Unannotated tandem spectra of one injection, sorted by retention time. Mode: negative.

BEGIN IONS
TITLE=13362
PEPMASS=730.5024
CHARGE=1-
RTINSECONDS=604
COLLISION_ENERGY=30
253.2175 12
254.2209 13
255.2330 25
267.2330 100
267.2669 9
268.2376 18
279.2356 12
281.2476 8
282.2526 7
730.5085 33
END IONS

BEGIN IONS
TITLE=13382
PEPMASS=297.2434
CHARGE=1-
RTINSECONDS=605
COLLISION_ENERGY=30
84.0044 4
297.2429 100
END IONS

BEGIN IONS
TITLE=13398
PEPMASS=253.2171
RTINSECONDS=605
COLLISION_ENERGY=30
209.1545 81
223.1731 11
253.2155 100
END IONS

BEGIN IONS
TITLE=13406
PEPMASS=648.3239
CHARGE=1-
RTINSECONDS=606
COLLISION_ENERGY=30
285.2542 84
291.7501 93
375.1357 90
549.7744 95
599.1726 93
606.9328 100
643.0784 82
END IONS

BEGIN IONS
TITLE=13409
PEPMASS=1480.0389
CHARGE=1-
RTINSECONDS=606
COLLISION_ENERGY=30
255.2322 63
255.2617 8
257.2280 19
301.2169 100
452.2775 16
600.4720 6
736.4897 32
END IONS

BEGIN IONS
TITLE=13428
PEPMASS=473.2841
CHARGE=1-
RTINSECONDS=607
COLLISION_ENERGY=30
59.0139 31
87.0085 9
138.8339 6
290.7968 6
473.2812 100
END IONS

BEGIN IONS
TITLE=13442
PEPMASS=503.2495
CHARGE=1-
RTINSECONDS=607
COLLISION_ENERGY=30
59.0139 100
139.8905 33
141.0122 31
186.1198 31
END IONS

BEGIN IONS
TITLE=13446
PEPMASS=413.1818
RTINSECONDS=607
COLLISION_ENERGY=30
52.0463 37
59.0139 100
94.4082 32
111.3788 32
319.8635 40
END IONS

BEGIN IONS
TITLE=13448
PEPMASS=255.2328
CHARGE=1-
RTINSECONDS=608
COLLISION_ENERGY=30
87.0084 1
255.2325 100
END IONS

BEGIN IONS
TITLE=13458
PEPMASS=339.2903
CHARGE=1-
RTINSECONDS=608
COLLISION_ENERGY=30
51.3223 100
70.8520 93
77.4486 85
100.9590 80
114.1590 88
266.6557 85
END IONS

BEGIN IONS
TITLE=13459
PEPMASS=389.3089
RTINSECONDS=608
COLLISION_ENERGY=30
59.0139 100
60.9934 5
87.0089 8
151.8973 7
END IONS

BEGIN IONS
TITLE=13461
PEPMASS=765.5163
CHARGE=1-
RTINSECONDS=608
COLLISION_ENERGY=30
277.2176 100
279.2328 12
281.2488 73
282.2519 34
283.2545 22
301.2166 24
302.2212 35
303.2238 29
304.2281 10
765.5193 10
END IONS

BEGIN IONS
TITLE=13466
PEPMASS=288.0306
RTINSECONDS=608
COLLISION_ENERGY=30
59.0138 100
185.9619 5
203.9730 13
227.9734 14
228.9801 6
END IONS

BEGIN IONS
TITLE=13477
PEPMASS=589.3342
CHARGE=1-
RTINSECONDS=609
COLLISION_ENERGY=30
159.0846 100
160.0869 43
161.0805 52
162.0860 8
573.3041 3
END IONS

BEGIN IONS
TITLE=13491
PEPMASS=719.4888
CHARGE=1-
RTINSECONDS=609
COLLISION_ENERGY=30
136.8909 92
189.2280 86
511.8468 100
END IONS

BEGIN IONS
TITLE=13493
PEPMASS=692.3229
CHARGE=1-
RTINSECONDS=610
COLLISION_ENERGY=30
223.9228 77
308.2323 84
381.8423 86
535.6661 100
543.7327 94
END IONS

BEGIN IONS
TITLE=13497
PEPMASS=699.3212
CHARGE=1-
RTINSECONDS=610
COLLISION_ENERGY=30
80.9352 13
96.0241 16
112.9856 100
225.7479 14
411.6888 16
424.7085 16
452.9550 14
544.2998 15
552.4950 18
560.5844 13
END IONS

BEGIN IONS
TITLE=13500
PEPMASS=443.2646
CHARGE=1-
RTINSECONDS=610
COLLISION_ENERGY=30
59.0139 100
227.2782 27
275.9276 25
313.7432 27
359.1541 67
END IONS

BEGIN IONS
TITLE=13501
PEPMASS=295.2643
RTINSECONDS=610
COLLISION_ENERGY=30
76.0824 18
230.9868 17
236.0514 13
295.2657 100
END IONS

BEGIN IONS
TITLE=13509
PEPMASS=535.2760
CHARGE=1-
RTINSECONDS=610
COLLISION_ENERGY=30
59.0138 100
69.0886 63
97.0659 76
146.8121 66
147.8468 66
170.9822 66
331.4098 84
417.2623 82
END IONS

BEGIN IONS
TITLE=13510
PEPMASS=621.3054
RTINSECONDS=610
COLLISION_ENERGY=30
125.0970 76
159.0847 100
237.1218 71
463.1356 84
END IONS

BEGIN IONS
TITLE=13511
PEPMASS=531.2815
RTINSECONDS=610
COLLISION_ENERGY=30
59.0140 100
140.1428 49
259.7367 45
288.1002 49
300.7242 53
END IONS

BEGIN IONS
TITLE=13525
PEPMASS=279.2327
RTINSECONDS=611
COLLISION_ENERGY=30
80.9117 11
279.2328 100
END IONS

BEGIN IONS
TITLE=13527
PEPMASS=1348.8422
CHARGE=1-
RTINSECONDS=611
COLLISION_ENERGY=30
159.2740 23
281.2505 55
301.2166 100
END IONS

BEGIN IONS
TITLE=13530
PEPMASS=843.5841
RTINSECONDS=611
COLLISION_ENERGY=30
261.3121 13
277.2175 61
278.2194 64
279.2255 40
281.2491 82
282.2527 25
283.2564 21
301.2178 100
762.5070 24
768.5437 20
END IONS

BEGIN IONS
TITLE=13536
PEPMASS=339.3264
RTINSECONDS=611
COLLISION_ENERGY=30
52.9592 10
140.0875 11
211.1711 10
312.8739 13
339.3297 100
END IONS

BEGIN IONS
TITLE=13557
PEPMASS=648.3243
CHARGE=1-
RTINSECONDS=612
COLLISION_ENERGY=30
327.8148 83
444.6258 100
END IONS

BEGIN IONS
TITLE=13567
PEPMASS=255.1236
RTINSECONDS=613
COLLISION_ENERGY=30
87.8885 43
255.1242 100
END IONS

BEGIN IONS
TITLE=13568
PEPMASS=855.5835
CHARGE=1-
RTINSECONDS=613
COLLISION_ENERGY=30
268.2403 18
269.2496 54
270.2527 78
271.2545 38
301.2189 80
302.2215 100
303.2270 64
304.2318 33
681.7866 18
781.5474 67
END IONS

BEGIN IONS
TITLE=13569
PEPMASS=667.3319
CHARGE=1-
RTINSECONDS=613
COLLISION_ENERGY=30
159.0852 100
199.1612 28
241.0876 50
323.8108 28
586.3161 27
607.3058 91
END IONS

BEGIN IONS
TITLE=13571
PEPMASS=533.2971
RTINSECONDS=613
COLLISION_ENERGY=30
59.0138 100
113.0613 66
166.8972 56
232.1183 59
241.0624 77
462.9124 70
507.5682 67
END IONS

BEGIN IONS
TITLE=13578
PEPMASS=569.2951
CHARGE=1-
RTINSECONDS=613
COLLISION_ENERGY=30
61.4637 12
80.1450 10
81.5774 10
84.6404 13
125.0617 10
552.9567 10
569.2999 100
END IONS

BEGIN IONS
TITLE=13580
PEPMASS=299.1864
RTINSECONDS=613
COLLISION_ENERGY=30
59.0140 61
78.9931 32
87.0088 43
110.9909 38
281.2116 53
299.1891 100
END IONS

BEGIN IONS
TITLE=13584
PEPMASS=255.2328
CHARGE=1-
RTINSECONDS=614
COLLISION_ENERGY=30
87.0084 1
255.2324 100
END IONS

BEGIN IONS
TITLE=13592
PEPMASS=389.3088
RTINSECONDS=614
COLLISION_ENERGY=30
59.0138 100
65.0266 6
87.0090 9
299.1473 5
END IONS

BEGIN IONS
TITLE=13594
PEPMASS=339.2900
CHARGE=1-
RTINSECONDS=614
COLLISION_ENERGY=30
90.2641 6
103.7973 7
171.3896 6
205.3557 8
339.2874 100
END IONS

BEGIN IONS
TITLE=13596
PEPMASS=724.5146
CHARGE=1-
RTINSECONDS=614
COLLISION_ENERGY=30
241.2179 37
249.1853 8
269.2497 11
275.2021 15
277.2177 9
288.2517 6
288.2924 100
288.3301 7
289.2981 8
724.5131 32
END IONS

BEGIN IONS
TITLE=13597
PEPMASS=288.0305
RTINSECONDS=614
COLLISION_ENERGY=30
59.0138 100
64.0021 2
185.9629 3
203.9726 12
227.9734 16
228.9810 4
END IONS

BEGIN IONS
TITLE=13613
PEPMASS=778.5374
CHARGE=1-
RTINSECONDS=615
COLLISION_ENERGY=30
168.0439 16
257.2281 17
267.2337 18
269.2496 53
270.2526 29
283.2654 21
301.2171 100
302.2212 56
303.2339 34
304.2355 29
END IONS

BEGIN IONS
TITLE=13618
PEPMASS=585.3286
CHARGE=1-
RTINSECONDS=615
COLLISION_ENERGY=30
159.0848 100
160.0866 3
END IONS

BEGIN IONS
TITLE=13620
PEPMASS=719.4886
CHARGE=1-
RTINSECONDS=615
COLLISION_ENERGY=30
162.0844 93
168.0432 97
238.9799 99
270.0459 100
301.2165 89
359.7007 87
382.7211 95
536.2696 95
577.0025 88
650.4356 85
END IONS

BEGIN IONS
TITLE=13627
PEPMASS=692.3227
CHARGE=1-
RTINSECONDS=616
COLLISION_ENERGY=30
109.8251 100
113.5040 87
121.5643 85
END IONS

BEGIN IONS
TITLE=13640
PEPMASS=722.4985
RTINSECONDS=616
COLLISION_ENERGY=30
93.4671 96
98.2504 86
188.4295 82
305.2593 100
460.4182 93
END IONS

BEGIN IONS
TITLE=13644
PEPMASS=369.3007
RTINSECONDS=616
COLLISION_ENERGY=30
59.0140 100
128.8429 48
168.7953 46
END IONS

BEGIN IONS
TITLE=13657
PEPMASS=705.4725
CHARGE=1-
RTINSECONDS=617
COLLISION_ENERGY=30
78.9719 95
157.9237 100
248.6684 100
266.0241 89
END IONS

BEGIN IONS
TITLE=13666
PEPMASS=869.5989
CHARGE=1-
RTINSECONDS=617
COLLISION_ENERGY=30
279.2318 45
280.2375 48
281.2435 35
282.2523 15
305.2467 74
306.2523 100
307.2559 61
795.5685 47
END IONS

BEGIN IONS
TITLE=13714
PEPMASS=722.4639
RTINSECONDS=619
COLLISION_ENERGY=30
84.6433 95
90.2384 88
103.4459 82
141.7655 100
151.7317 84
419.8565 87
430.0032 84
END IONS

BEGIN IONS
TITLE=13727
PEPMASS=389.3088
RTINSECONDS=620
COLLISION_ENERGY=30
59.0138 100
87.0089 7
113.0602 6
329.1609 7
END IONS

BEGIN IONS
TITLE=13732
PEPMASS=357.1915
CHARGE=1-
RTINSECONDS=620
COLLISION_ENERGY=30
59.0139 100
87.0089 50
116.8680 29
143.0710 47
357.1895 57
END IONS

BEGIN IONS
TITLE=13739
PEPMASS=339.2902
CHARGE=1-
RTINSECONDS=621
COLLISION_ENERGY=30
69.0007 7
94.9145 7
339.2864 100
END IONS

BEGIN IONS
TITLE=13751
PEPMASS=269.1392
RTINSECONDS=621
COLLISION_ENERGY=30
224.9994 100
END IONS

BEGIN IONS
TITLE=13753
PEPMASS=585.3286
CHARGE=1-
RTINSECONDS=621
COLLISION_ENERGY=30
159.0848 100
160.0867 3
END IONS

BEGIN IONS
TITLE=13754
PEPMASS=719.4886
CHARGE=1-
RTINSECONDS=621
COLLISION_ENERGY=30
85.0679 100
95.0716 98
274.1042 90
482.4314 97
END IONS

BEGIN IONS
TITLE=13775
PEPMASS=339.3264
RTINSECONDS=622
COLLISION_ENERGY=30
50.3194 17
53.7783 18
88.3446 21
120.6923 16
339.3295 100
END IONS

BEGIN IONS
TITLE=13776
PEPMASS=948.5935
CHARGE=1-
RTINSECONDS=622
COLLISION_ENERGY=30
104.6579 4
104.7711 4
141.0168 100
147.3141 3
317.3970 4
END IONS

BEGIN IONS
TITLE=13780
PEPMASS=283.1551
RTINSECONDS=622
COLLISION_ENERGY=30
83.0504 100
END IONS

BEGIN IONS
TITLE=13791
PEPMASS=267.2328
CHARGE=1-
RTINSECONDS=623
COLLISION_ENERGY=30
198.2708 6
267.2329 100
END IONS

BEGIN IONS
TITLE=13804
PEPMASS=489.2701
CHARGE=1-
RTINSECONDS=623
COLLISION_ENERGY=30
59.0139 100
143.0722 41
180.8722 39
326.4018 45
429.8286 41
489.2761 67
END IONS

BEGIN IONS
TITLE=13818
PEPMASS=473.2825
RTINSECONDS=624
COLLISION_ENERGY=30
59.0138 39
87.0090 14
99.0445 7
448.9971 7
473.2834 100
END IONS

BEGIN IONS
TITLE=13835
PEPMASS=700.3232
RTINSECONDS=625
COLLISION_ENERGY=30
140.0115 3
241.2174 34
253.2171 3
267.2330 3
279.2330 100
438.2630 4
END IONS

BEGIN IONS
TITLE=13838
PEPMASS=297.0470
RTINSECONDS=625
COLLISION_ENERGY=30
170.1828 39
224.7608 40
297.0483 100
END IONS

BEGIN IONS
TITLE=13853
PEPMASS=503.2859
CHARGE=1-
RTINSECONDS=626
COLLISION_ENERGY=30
59.0140 100
211.3959 28
262.4002 29
350.9937 33
428.1237 30
END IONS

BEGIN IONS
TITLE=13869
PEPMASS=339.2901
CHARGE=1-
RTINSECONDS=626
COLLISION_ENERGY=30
53.5329 6
74.5769 6
76.6697 6
339.2861 100
END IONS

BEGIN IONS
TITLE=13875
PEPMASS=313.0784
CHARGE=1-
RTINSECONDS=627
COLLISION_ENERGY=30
59.0139 7
87.0088 5
91.0218 100
92.0217 15
98.8731 5
END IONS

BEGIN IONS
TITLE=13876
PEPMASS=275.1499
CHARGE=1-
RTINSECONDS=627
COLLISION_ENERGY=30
59.0138 100
87.0090 46
99.0452 46
143.0723 47
275.1526 100
END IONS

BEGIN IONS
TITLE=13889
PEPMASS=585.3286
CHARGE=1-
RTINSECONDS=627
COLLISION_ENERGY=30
159.0847 100
160.0866 3
END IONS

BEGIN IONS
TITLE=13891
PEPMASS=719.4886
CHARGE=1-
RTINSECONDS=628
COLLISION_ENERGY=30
77.8965 89
97.0663 80
374.3700 96
424.2729 100
END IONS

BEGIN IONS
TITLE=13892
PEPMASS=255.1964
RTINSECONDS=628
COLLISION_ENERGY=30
255.1237 1
255.1623 1
255.1967 12
255.2324 100
255.2601 1
END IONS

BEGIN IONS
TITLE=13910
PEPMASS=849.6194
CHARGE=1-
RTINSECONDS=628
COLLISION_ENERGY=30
97.2148 2
99.0086 100
191.0100 2
359.5223 2
END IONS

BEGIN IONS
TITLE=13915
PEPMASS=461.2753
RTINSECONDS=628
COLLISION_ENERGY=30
59.0138 100
97.0662 19
113.0611 33
229.2631 15
END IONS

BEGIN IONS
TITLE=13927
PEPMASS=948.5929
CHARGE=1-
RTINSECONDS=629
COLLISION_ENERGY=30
141.0168 100
170.9026 2
214.1752 3
303.0860 3
303.2363 5
353.4354 3
512.4926 3
END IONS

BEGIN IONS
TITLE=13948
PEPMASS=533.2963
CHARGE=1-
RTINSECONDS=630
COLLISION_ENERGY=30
59.0139 100
65.8172 40
82.1709 57
114.0303 49
172.7446 50
END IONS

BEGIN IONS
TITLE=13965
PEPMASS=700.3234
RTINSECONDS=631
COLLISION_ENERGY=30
104.9519 16
239.2029 50
241.2189 37
251.2023 100
253.2169 14
267.2329 16
269.2487 39
279.2334 78
281.2502 33
312.2910 20
END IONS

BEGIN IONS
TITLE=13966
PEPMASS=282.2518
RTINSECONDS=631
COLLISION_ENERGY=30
58.6851 7
99.5419 7
112.6660 8
127.5076 8
282.2513 100
END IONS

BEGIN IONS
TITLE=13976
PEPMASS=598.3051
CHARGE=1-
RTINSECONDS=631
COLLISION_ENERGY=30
81.0391 95
129.0266 85
136.1593 74
147.9379 100
238.1004 88
426.3664 90
END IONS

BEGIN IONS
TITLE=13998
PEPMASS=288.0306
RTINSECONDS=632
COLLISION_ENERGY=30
59.0138 100
185.9631 3
203.9728 11
227.9731 18
END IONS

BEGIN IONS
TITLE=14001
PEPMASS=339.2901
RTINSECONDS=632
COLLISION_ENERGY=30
339.2185 1
339.3271 100
END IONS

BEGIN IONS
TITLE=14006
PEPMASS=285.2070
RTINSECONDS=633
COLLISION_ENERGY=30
59.0138 82
73.0293 24
79.8797 20
87.0093 30
285.2096 100
END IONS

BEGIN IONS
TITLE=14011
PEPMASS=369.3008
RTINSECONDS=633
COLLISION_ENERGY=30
59.0139 43
70.9678 21
80.0025 21
87.9822 23
97.9708 25
254.8902 20
286.7446 24
302.0938 21
369.3047 100
END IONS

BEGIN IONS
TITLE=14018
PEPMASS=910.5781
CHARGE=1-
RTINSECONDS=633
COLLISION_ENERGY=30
119.9665 4
141.0168 100
148.0682 4
244.1955 5
279.2315 6
635.2456 5
END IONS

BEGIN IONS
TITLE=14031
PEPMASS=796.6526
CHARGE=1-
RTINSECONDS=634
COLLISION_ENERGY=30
168.0430 24
722.6167 100
723.6204 13
END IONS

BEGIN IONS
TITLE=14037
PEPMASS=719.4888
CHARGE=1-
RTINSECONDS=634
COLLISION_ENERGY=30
82.4468 89
89.2512 86
103.1510 88
103.8387 78
398.6570 100
484.0981 95
END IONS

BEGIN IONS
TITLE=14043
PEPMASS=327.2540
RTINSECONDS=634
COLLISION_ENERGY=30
59.0138 46
254.8907 21
309.2429 24
327.2566 100
END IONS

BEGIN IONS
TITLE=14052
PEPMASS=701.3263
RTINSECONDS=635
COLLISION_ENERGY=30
155.0750 11
215.0978 11
239.2024 21
251.2016 100
252.2060 32
269.2491 45
279.2321 14
281.2473 16
END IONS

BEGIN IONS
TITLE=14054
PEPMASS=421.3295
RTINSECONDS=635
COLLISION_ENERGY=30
57.0348 12
59.0138 26
209.0373 11
339.3267 100
421.3278 20
END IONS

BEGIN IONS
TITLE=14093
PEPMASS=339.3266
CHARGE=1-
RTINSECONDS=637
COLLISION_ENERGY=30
339.2180 1
339.3270 100
END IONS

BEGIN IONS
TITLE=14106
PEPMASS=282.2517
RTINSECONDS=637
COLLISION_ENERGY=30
107.8925 7
148.8742 6
201.3457 7
282.2521 100
END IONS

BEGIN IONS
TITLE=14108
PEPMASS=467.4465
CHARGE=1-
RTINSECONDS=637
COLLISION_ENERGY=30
59.0139 24
64.0930 21
208.2619 18
236.8216 21
467.4511 100
END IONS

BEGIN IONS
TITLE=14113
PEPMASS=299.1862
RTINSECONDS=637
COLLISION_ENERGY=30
59.0138 83
87.0090 40
119.0270 35
180.8640 38
199.2315 42
228.8586 38
299.1890 100
END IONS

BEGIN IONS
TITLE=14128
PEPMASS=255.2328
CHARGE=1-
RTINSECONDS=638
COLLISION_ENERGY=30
255.1240 1
255.1624 1
255.1965 13
255.2324 100
255.2607 1
END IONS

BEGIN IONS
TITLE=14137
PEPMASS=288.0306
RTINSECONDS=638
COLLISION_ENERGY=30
59.0138 100
97.0665 2
111.8417 2
126.8364 2
170.9350 2
185.9638 3
203.9732 11
227.9729 13
228.9808 4
END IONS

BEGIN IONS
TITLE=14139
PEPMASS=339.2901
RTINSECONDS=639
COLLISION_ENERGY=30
339.3273 100
END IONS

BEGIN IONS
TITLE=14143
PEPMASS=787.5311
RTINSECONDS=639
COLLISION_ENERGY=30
257.2254 23
267.2329 65
268.2391 29
269.2494 36
279.2346 73
280.2379 43
281.2505 35
301.2167 100
307.2614 71
787.5367 56
END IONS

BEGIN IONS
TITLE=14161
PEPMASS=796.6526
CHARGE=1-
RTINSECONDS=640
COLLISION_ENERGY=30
168.0431 24
722.6165 100
723.6200 13
END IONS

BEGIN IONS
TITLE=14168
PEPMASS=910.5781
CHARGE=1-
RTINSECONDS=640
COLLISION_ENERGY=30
100.9093 4
132.1124 4
141.0169 100
292.7257 4
622.1492 4
END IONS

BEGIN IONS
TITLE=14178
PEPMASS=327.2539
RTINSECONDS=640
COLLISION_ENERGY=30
59.0138 33
164.1697 14
309.2451 20
327.2576 100
END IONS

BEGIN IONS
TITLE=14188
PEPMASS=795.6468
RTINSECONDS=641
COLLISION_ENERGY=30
168.0430 28
721.6113 17
722.6169 100
END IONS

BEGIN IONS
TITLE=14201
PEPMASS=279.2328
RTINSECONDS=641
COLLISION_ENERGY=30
251.3404 9
279.2325 100
END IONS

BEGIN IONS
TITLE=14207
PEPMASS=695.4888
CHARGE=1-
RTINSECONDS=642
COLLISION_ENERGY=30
197.7630 92
344.7231 82
384.1906 100
549.4786 91
END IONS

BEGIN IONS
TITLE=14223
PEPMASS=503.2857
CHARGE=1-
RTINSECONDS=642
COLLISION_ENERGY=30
59.0138 100
81.8379 33
113.0611 51
124.2189 37
144.5031 34
148.7849 31
210.6752 35
END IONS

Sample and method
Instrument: Thermo Orbitrap ID-X Tribrid
Sample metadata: method: negative mode lipidomics, C18; run type: pooled QC; chromatography: Reversed phase; Thermo Accucore Vanquish C18+ UHPLC (100 x 2.1mm, 1.5um); material: Worms
Study: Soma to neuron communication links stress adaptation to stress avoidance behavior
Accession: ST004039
